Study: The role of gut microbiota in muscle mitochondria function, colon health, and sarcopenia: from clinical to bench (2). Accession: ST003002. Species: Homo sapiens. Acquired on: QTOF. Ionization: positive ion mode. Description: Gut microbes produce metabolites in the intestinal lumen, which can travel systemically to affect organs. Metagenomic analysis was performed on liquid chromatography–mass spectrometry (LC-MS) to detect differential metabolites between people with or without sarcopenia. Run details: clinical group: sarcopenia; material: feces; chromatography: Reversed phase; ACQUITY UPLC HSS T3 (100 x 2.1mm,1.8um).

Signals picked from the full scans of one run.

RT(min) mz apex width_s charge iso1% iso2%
5.07 89.060 5.5e2 27 - - -
5.07 591.250 5.2e2 10 - - -
5.07 253.142 4.4e2 16 - - -
5.07 325.199 3.8e2 18 - - -
5.07 181.122 3.5e2 16 - - -
5.08 269.174 2.2e2 2 - - -
5.09 352.096 8.0e2 3 - - -
5.09 309.206 7.7e2 18 - - -
5.09 399.191 4.2e2 7 - - -
5.09 421.172 3.9e2 7 - - -
5.09 374.078 3.7e2 2 - - -
5.09 239.164 3.3e2 13 - - -
5.09 605.293 3.1e2 2 - - -
5.09 175.028 2.7e2 5 - - -
5.10 395.196 5.5e2 14 - - -
5.10 342.227 4.6e2 16 - - -
5.10 281.174 4.2e2 13 - - -
5.10 251.125 2.9e2 7 - - -
5.10 199.133 2.5e2 5 - - -
5.11 381.310 1.5e3 4 1 22 -
5.11 414.336 6.5e2 3 - - -
5.11 545.311 8.0e2 6 1 38 -
5.11 432.346 6.3e2 3 - - -
5.11 427.118 5.1e2 2 - - -
5.11 365.193 5.0e2 30 - - -
5.12 267.196 5.6e2 30 - - -
5.13 235.131 5.5e2 24 - - -
5.14 306.092 1.2e3 3 - - -
5.14 357.238 6.4e2 9 - - -
5.14 345.051 4.9e2 4 - - -
5.14 349.198 4.9e2 37 - - -
5.14 418.212 3.8e2 18 - - -
5.14 297.167 3.6e2 6 - - -
5.14 146.071 3.6e2 2 - - -
5.14 293.136 3.1e2 3 - - -
5.15 162.031 1.4e3 3 - - -
5.15 98.070 7.5e2 3 - - -
5.15 242.129 4.5e2 3 - - -
5.15 279.157 4.1e2 21 - - -
5.16 114.064 6.1e2 3 - - -
5.16 259.096 5.8e2 3 - - -
5.16 349.175 5.6e2 4 - - -
5.16 347.183 4.9e2 30 - - -
5.16 295.151 4.6e2 17 - - -
5.16 646.435 3.0e2 3 - - -
5.16 291.160 2.3e2 3 - - -
5.16 362.114 4.3e2 3 - - -
5.16 331.165 3.7e2 2 - - -
5.17 340.133 1.1e3 3 - - -
5.17 367.208 4.7e2 23 - - -
5.17 240.988 3.6e2 4 - - -
5.17 227.164 3.4e2 14 - - -
5.18 251.163 5.6e2 28 - - -
5.19 401.337 5.3e2 3 - - -
5.19 225.148 5.3e2 18 - - -
5.19 262.981 4.8e2 26 - - -
5.20 180.978 1.3e3 29 - - -
5.20 338.967 5.3e2 26 - - -
5.20 104.993 4.9e2 28 - - -
5.20 577.335 4.9e2 6 - - -
5.20 267.157 4.5e2 21 - - -
5.20 563.352 4.1e2 3 - - -
5.20 95.085 3.9e2 25 - - -
5.20 211.169 3.8e2 12 - - -
5.20 265.179 3.7e2 16 - - -
5.20 113.060 3.5e2 14 - - -
5.20 335.159 3.1e2 4 - - -
5.21 387.189 9.6e2 3 - - -
5.21 227.126 4.9e2 42 - - -
5.21 209.153 4.9e2 28 - - -
5.21 265.141 4.2e2 17 - - -
5.21 339.179 2.7e2 6 - - -
5.21 355.166 4.5e2 2 - - -
5.21 360.238 4.1e2 30 - - -
5.21 750.377 3.6e2 2 - - -
5.21 211.133 3.4e2 4 - - -
5.23 323.184 5.5e2 30 - - -
5.24 81.070 1.2e3 9 - - -
5.25 437.148 1.1e3 3 - - -
5.25 127.123 7.9e2 4 - - -
5.25 478.212 3.6e2 2 - - -
5.26 153.102 6.2e2 3 - - -
5.26 452.079 4.7e2 3 - - -
5.26 110.097 4.0e2 3 - - -
5.26 341.147 4.3e2 8 - - -
5.26 629.293 3.3e2 2 - - -
5.28 325.152 8.4e2 9 - - -
5.28 337.175 7.6e2 3 - - -
5.28 629.328 4.9e2 2 - - -
5.29 138.092 1.1e3 4 - - -
5.29 120.080 1.1e3 3 - - -
5.29 647.334 1.0e3 3 - - -
5.29 623.341 1.0e3 3 1 37 -
5.29 343.161 8.1e2 9 - - -
5.29 184.096 7.7e2 8 - - -
5.29 645.323 3.7e2 2 - - -
5.29 671.327 3.1e2 2 - - -
5.29 639.337 2.9e2 2 - - -
5.30 291.123 4.2e2 2 - - -
5.31 107.071 4.9e2 10 - - -
